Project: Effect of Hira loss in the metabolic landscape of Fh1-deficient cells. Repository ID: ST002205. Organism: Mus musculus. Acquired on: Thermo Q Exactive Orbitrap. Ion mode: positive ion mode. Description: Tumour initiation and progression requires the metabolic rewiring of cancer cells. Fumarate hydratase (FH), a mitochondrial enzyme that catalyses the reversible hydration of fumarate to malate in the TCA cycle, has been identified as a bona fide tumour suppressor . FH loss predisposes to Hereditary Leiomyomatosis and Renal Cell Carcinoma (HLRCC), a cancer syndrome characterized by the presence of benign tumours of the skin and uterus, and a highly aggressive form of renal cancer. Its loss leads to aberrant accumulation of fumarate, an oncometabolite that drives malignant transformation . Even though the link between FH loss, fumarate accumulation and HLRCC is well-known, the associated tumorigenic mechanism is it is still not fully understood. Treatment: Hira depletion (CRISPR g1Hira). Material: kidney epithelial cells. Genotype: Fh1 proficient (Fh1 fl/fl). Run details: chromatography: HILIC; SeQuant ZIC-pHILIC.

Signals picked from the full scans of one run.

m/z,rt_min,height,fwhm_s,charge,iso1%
162.043,9.50,3.1e5,6,-,-
336.180,9.50,2.9e5,6,-,-
212.128,9.50,2.6e5,12,-,-
109.076,9.50,2.6e5,19,-,-
430.070,9.50,2.5e5,6,-,-
447.159,9.50,2.5e5,12,-,-
400.244,9.51,2.3e6,29,1,23
251.000,9.51,1.2e6,27,-,-
178.059,9.51,8.5e5,19,-,-
276.195,9.51,6.9e5,19,-,-
298.096,9.51,6.6e5,17,-,-
212.078,9.51,6.3e5,14,-,-
141.113,9.51,5.9e5,21,-,-
279.159,9.51,5.9e5,23,-,-
156.085,9.51,5.3e5,16,-,-
233.113,9.51,4.6e5,13,-,-
236.073,9.51,4.0e5,19,-,-
144.065,9.51,3.7e5,17,-,-
185.092,9.51,3.4e5,10,-,-
100.076,9.51,3.3e5,15,-,-
394.188,9.51,3.1e5,16,-,-
89.071,9.51,3.0e5,10,-,-
331.152,9.51,3.0e5,7,-,-
212.068,9.51,2.9e5,7,-,-
245.149,9.51,2.7e5,10,-,-
156.070,9.53,1.1e6,13,-,-
190.107,9.53,9.0e5,25,-,-
664.114,9.53,6.8e5,22,-,-
365.206,9.53,5.8e5,23,-,-
136.022,9.53,4.8e5,24,-,-
225.134,9.53,4.1e5,21,-,-
231.124,9.53,4.1e5,24,-,-
332.185,9.53,3.4e5,13,-,-
370.233,9.53,3.0e5,10,-,-
353.206,9.53,2.9e5,16,-,-
611.183,9.53,2.9e5,17,-,-
505.221,9.53,2.9e5,12,-,-
231.097,9.53,2.8e5,6,-,-
261.159,9.53,2.6e5,12,-,-
169.097,9.53,2.6e5,9,-,-
403.147,9.53,2.6e5,16,-,-
388.254,9.53,2.5e5,15,-,-
123.055,9.55,8.0e5,28,-,-
231.133,9.55,6.4e5,17,-,-
344.034,9.55,5.7e5,13,-,-
189.123,9.55,4.7e5,8,-,-
212.131,9.55,4.5e5,5,-,-
128.070,9.55,4.5e5,19,-,-
178.122,9.55,4.1e5,15,-,-
163.053,9.55,3.8e5,17,-,-
286.201,9.55,3.4e5,10,-,-
127.087,9.55,2.9e5,15,-,-
177.054,9.55,2.7e5,8,-,-
86.096,9.55,2.5e5,15,-,-
216.094,9.55,2.5e5,9,-,-
174.992,9.55,2.5e5,13,-,-
172.116,9.57,1.8e6,30,-,-
270.148,9.57,1.4e6,29,-,-
207.124,9.57,9.6e5,24,-,-
126.055,9.57,5.2e5,16,-,-
309.129,9.57,5.1e5,9,-,-
113.090,9.57,5.0e5,22,-,-
128.082,9.57,3.5e5,9,-,-
308.196,9.57,3.0e5,8,-,-
212.177,9.57,2.8e5,13,-,-
135.101,9.57,2.6e5,7,-,-
170.081,9.57,2.6e5,12,-,-
331.201,9.57,2.6e5,12,-,-
149.071,9.57,2.6e5,15,-,-
88.076,9.59,1.7e6,5,-,-
364.702,9.59,4.8e5,10,-,-
167.101,9.59,4.2e5,21,-,-
205.143,9.59,3.2e5,22,-,-
285.183,9.59,2.5e5,6,-,-
146.092,9.61,1.2e6,8,-,-
346.031,9.61,4.7e5,30,-,-
140.011,9.61,3.9e5,13,-,-
136.087,9.61,3.7e5,7,-,-
656.251,9.63,9.5e5,21,-,-
447.691,9.63,4.8e5,5,-,-
219.174,9.63,4.1e5,29,-,-
81.045,9.65,7.2e5,12,-,-
380.146,9.65,6.1e5,6,-,-
97.040,9.65,5.1e5,6,-,-
146.081,9.65,5.0e5,5,-,-
446.167,9.67,4.9e5,22,-,-
152.032,9.69,7.8e5,8,-,-
75.031,9.71,8.8e5,5,-,-
85.052,9.71,7.8e5,10,-,-
293.145,9.73,1.9e6,15,-,-
112.039,9.73,6.7e5,13,-,-
405.209,9.73,6.7e5,15,-,-
172.074,9.73,4.0e5,18,-,-
344.227,9.73,2.7e5,24,-,-
89.540,9.73,2.6e5,17,-,-
80.050,9.75,4.3e5,9,-,-
147.096,9.76,1.2e6,13,-,-
151.048,9.76,9.1e5,13,-,-
85.028,9.76,2.6e5,18,-,-
130.056,9.78,2.9e6,13,-,-
147.088,9.78,1.9e6,9,-,-
147.058,9.78,1.4e6,7,-,-
130.060,9.78,1.2e6,17,-,-
185.032,9.78,7.1e5,20,-,-
360.159,9.80,1.7e6,17,-,-
147.056,9.80,1.5e6,10,-,-
130.033,9.80,9.0e5,7,-,-
82.065,9.80,2.4e5,10,-,-
147.030,9.82,1.1e6,7,-,-
340.153,9.82,8.7e5,21,-,-
130.037,9.82,7.8e5,13,-,-
130.011,9.82,6.5e5,13,-,-
360.170,9.84,5.8e5,9,-,-
215.102,9.84,5.7e5,18,-,-
149.077,9.86,7.0e5,18,-,-
576.192,9.86,6.9e5,12,-,-
309.129,9.86,5.3e5,5,-,-
88.076,9.88,1.5e6,6,-,-
316.126,9.88,8.0e5,16,-,-
365.105,9.88,4.1e5,8,-,-
190.119,9.90,1.1e6,8,-,-
241.154,9.90,9.6e5,55,-,-
87.055,9.90,6.5e5,12,-,-
82.052,9.90,5.5e5,18,-,-
116.034,9.90,3.9e5,6,-,-
173.092,9.92,4.4e5,6,-,-
360.149,9.92,3.1e5,9,-,-
416.055,9.94,4.4e5,6,-,-
131.081,9.94,3.2e5,6,-,-
169.097,9.94,2.8e5,5,-,-
128.071,9.96,7.1e5,14,-,-
219.174,9.96,4.8e5,13,-,-
246.181,9.96,4.3e5,9,-,-
178.059,9.96,4.2e5,12,-,-
156.138,9.96,3.2e5,7,-,-
212.112,9.98,7.6e5,5,-,-
536.165,9.98,5.5e5,23,-,-
353.207,9.98,3.9e5,21,-,-
418.052,9.98,2.9e5,8,-,-
235.154,9.98,2.8e5,22,-,-
244.118,9.98,2.8e5,7,-,-
239.148,9.98,2.5e5,5,-,-
279.159,10.00,6.6e5,29,-,-
365.206,10.00,4.9e5,13,-,-
231.124,10.00,3.6e5,17,-,-
332.185,10.00,3.3e5,25,-,-
177.054,10.00,3.0e5,9,-,-
288.143,10.00,2.9e5,8,-,-
146.980,10.01,1.2e6,58,-,-
74.060,10.01,7.2e5,10,-,-
304.161,10.01,5.4e5,8,-,-
302.146,10.01,4.4e5,12,-,-
195.122,10.01,4.0e5,9,-,-
313.114,10.01,3.1e5,7,-,-
76.039,10.03,2.5e6,3,-,-
88.076,10.03,1.8e6,14,-,-
810.131,10.03,7.6e5,10,-,-
325.126,10.03,7.3e5,17,-,-
101.060,10.03,4.9e5,13,-,-
129.138,10.03,4.9e5,23,-,-
205.143,10.03,3.5e5,10,-,-
158.165,10.03,3.5e5,8,-,-
336.180,10.03,2.9e5,7,-,-
145.097,10.03,2.9e5,16,-,-
150.058,10.03,2.8e5,10,-,-
385.196,10.03,2.5e5,14,-,-
213.123,10.05,6.6e5,63,-,-
111.117,10.05,6.6e5,35,-,-
88.112,10.05,4.8e5,9,-,-
286.201,10.05,4.6e5,5,-,-
98.983,10.05,4.4e5,10,-,-
332.005,10.05,4.2e5,10,-,-
89.071,10.05,4.2e5,14,-,-
129.102,10.05,3.8e5,7,-,-
172.097,10.05,3.2e5,6,-,-
275.258,10.05,2.7e5,13,-,-
587.249,10.05,2.4e5,10,-,-
106.050,10.07,1.8e6,3,-,-
329.173,10.07,1.7e6,9,-,-
239.138,10.07,1.0e6,54,-,-
248.035,10.07,4.7e5,20,-,-
100.076,10.07,4.2e5,13,-,-
161.092,10.07,3.5e5,7,-,-
193.133,10.07,3.4e5,40,-,-
336.147,10.07,3.2e5,16,-,-
684.201,10.07,2.8e5,15,-,-
323.174,10.09,9.9e5,31,-,-
171.149,10.09,5.0e5,35,-,-
170.092,10.09,4.9e5,32,-,-
665.117,10.09,2.5e5,8,-,-
656.251,10.11,1.5e6,9,1,27
634.269,10.11,1.5e6,13,1,30
339.620,10.11,3.4e5,7,-,-
271.143,10.11,3.0e5,13,-,-
401.194,10.11,2.9e5,17,-,-
130.159,10.11,2.6e5,21,-,-
381.145,10.13,2.6e6,31,1,16
156.083,10.13,8.6e5,14,-,-
156.082,10.13,8.5e5,13,-,-
461.137,10.13,5.0e5,14,-,-
141.113,10.13,4.2e5,18,-,-
399.144,10.13,4.1e5,12,-,-
156.085,10.13,3.4e5,10,-,-
105.794,10.13,3.0e5,7,-,-
506.205,10.13,2.8e5,9,-,-
402.143,10.15,1.3e6,33,-,-
157.074,10.15,1.2e6,29,-,-
117.066,10.15,1.1e6,12,-,-
405.172,10.15,8.5e5,13,-,-
156.070,10.15,8.3e5,15,-,-
133.061,10.15,7.8e5,6,-,-
212.117,10.15,7.0e5,28,-,-
357.252,10.15,5.6e5,9,-,-
196.080,10.15,5.1e5,19,-,-
305.251,10.15,4.8e5,18,-,-
462.156,10.15,3.8e5,7,-,-
135.101,10.15,3.5e5,12,-,-
88.076,10.17,2.2e6,5,-,-
250.051,10.17,1.9e6,17,-,-
212.108,10.17,1.9e6,46,-,-
343.164,10.17,1.8e6,9,-,-
116.070,10.17,1.7e6,24,-,-
147.070,10.17,1.2e6,6,-,-
212.078,10.17,1.2e6,36,-,-
158.081,10.17,8.6e5,16,-,-
88.112,10.17,4.8e5,9,-,-
212.072,10.17,4.7e5,8,-,-
198.123,10.17,4.5e5,13,-,-
185.092,10.17,3.3e5,20,-,-
187.127,10.19,4.7e5,20,-,-
188.175,10.19,3.8e5,10,-,-
276.155,10.19,3.2e5,7,-,-
265.111,10.19,2.8e5,31,-,-
405.199,10.19,2.7e5,14,-,-
138.066,10.19,2.7e5,24,-,-
118.061,10.21,2.5e6,8,-,-
88.039,10.21,2.3e6,12,-,-
329.148,10.21,1.1e6,9,-,-
156.071,10.21,6.2e5,13,-,-
139.050,10.21,4.0e5,24,-,-
280.121,10.21,3.5e5,12,-,-
235.634,10.21,3.4e5,10,-,-
183.078,10.21,3.4e5,17,-,-
382.200,10.23,1.8e6,22,1,16
252.997,10.23,9.3e5,55,-,-
244.165,10.23,8.1e5,9,-,-
168.069,10.23,7.4e5,37,-,-
455.252,10.23,5.9e5,7,-,-
204.134,10.23,5.8e5,7,-,-
82.052,10.23,4.9e5,13,-,-
144.085,10.23,4.5e5,6,-,-
542.163,10.23,4.0e5,5,-,-
163.053,10.23,3.7e5,6,-,-
370.233,10.23,3.3e5,25,-,-
312.158,10.23,2.6e5,22,-,-
251.000,10.25,1.2e6,70,-,-
207.124,10.25,8.4e5,32,-,-
317.137,10.25,8.3e5,10,-,-
215.102,10.25,6.4e5,44,-,-
98.983,10.25,5.1e5,24,-,-
151.096,10.25,4.2e5,18,-,-
434.047,10.25,3.7e5,6,-,-
275.103,10.25,3.6e5,20,-,-
272.171,10.26,1.8e6,9,-,-
330.008,10.26,1.2e6,61,-,-
287.221,10.26,1.0e6,55,-,-
572.270,10.26,7.8e5,9,1,20
231.133,10.26,5.6e5,35,-,-
332.999,10.26,4.7e5,16,-,-
167.101,10.26,4.6e5,37,-,-
217.107,10.26,4.1e5,21,-,-
146.081,10.26,3.8e5,14,-,-
169.097,10.26,3.2e5,6,-,-
88.076,10.28,1.7e6,18,-,-
541.160,10.28,1.1e6,16,-,-
344.034,10.28,6.5e5,10,-,-
157.097,10.28,6.2e5,30,-,-
666.130,10.28,5.9e5,8,-,-
438.201,10.28,5.6e5,8,-,-
283.122,10.28,4.6e5,18,-,-
730.265,10.28,4.5e5,15,-,-
212.061,10.28,4.4e5,20,-,-
610.183,10.28,4.1e5,17,-,-
136.087,10.28,3.9e5,8,-,-
168.113,10.28,3.9e5,20,-,-
226.107,10.28,3.9e5,18,-,-
239.148,10.28,3.2e5,16,-,-
128.082,10.28,3.1e5,7,-,-
559.157,10.30,2.6e6,9,1,23
389.177,10.30,7.1e5,10,-,-
142.086,10.30,5.0e5,8,-,-
125.090,10.30,4.3e5,7,-,-
578.273,10.30,4.3e5,20,-,-
297.159,10.30,3.1e5,6,-,-
338.182,10.30,3.1e5,8,-,-
469.704,10.30,3.0e5,15,-,-
161.092,10.30,2.9e5,28,-,-
112.076,10.30,2.7e5,10,-,-
151.086,10.30,2.5e5,18,-,-
348.069,10.32,2.7e6,15,1,14
422.183,10.32,3.9e5,20,-,-
136.589,10.32,3.7e5,8,-,-
198.113,10.32,3.3e5,18,-,-
127.086,10.32,2.8e5,17,-,-
253.179,10.32,2.7e5,8,-,-
219.097,10.34,1.1e6,6,-,-
157.170,10.34,8.8e5,57,-,-
130.123,10.34,7.3e5,23,-,-
276.195,10.34,6.3e5,7,-,-
158.154,10.34,4.6e5,17,-,-
198.052,10.34,4.0e5,10,-,-
120.081,10.34,3.1e5,23,-,-
380.173,10.36,6.9e5,44,-,-
76.021,10.36,6.2e5,10,-,-
196.080,10.36,6.0e5,10,-,-
536.164,10.36,5.5e5,14,-,-
439.210,10.36,4.9e5,15,-,-
245.058,10.36,4.2e5,14,-,-
447.690,10.36,4.2e5,17,-,-
212.175,10.36,3.4e5,9,-,-
233.059,10.38,1.1e6,16,-,-
523.146,10.38,6.7e5,7,-,-
84.064,10.38,4.2e5,7,-,-
361.171,10.38,4.0e5,16,-,-
148.053,10.40,2.8e6,10,-,-
179.048,10.40,2.8e6,18,-,-
77.021,10.40,2.0e6,24,-,-
427.150,10.40,2.0e6,13,1,19
162.022,10.40,4.5e5,9,-,-
97.040,10.40,4.4e5,6,-,-
501.167,10.40,3.3e5,9,-,-
172.096,10.40,3.0e5,24,-,-
104.107,10.42,2.4e6,3,-,-
615.173,10.42,2.3e6,18,1,24
76.021,10.42,8.1e5,10,-,-
394.188,10.42,4.0e5,13,-,-
123.055,10.44,2.5e6,31,-,-
360.150,10.44,1.3e6,17,-,-
148.052,10.44,1.1e6,11,-,-
148.083,10.44,2.8e5,9,-,-
308.109,10.46,1.4e6,24,-,-
131.034,10.46,1.1e6,9,-,-
333.176,10.46,8.2e5,11,-,-
542.067,10.46,6.6e5,16,-,-
172.060,10.46,5.0e5,13,-,-
85.028,10.46,4.3e5,5,-,-
637.156,10.48,7.4e5,10,-,-
331.076,10.48,6.8e5,21,-,-
189.087,10.48,6.4e5,11,-,-
473.118,10.48,4.4e5,7,-,-
329.193,10.48,4.2e5,10,-,-
291.064,10.48,3.4e5,11,-,-
149.057,10.49,2.2e6,11,1,10
163.133,10.49,1.1e6,62,-,-
131.047,10.49,6.3e5,7,-,-
530.270,10.49,5.9e5,13,-,-
361.143,10.49,4.9e5,14,-,-
438.178,10.49,4.5e5,17,-,-
212.131,10.49,4.3e5,10,-,-
212.112,10.51,8.4e5,17,-,-
346.046,10.51,6.6e5,15,-,-
587.247,10.51,4.1e5,9,-,-
212.070,10.51,2.7e5,8,-,-
148.070,10.53,8.6e5,13,-,-
136.076,10.53,8.1e5,57,-,-
175.071,10.53,6.6e5,13,-,-
305.251,10.53,5.5e5,9,-,-
164.092,10.53,5.4e5,8,-,-
506.205,10.53,3.7e5,8,-,-
190.117,10.53,3.2e5,15,-,-
333.063,10.55,1.2e6,22,-,-
136.062,10.55,8.8e5,35,-,-
309.129,10.55,6.1e5,9,-,-
277.103,10.55,3.8e5,8,-,-
245.149,10.55,3.8e5,28,-,-
505.220,10.55,3.5e5,29,-,-
353.206,10.55,3.2e5,10,-,-
163.053,10.55,3.1e5,12,-,-
92.071,10.57,3.2e5,6,-,-
200.173,10.57,2.8e5,37,-,-
183.078,10.57,2.8e5,12,-,-
490.176,10.57,2.7e5,6,-,-
387.190,10.59,1.6e6,10,1,22
113.071,10.59,9.0e5,16,-,-
401.247,10.59,4.9e5,17,-,-
177.100,10.59,3.0e5,6,-,-
156.138,10.59,2.9e5,13,-,-
190.071,10.61,8.6e5,9,-,-
111.117,10.61,5.8e5,20,-,-
105.104,10.61,4.3e5,8,-,-
405.172,10.61,3.5e5,8,-,-
200.103,10.61,3.5e5,9,-,-
578.273,10.61,3.4e5,14,-,-
380.129,10.61,3.3e5,6,-,-
198.084,10.61,2.8e5,5,-,-
610.183,10.61,2.8e5,13,-,-
684.200,10.61,2.7e5,12,-,-
466.146,10.61,2.5e5,7,-,-
166.086,10.63,5.1e5,22,-,-
522.177,10.63,3.4e5,8,-,-
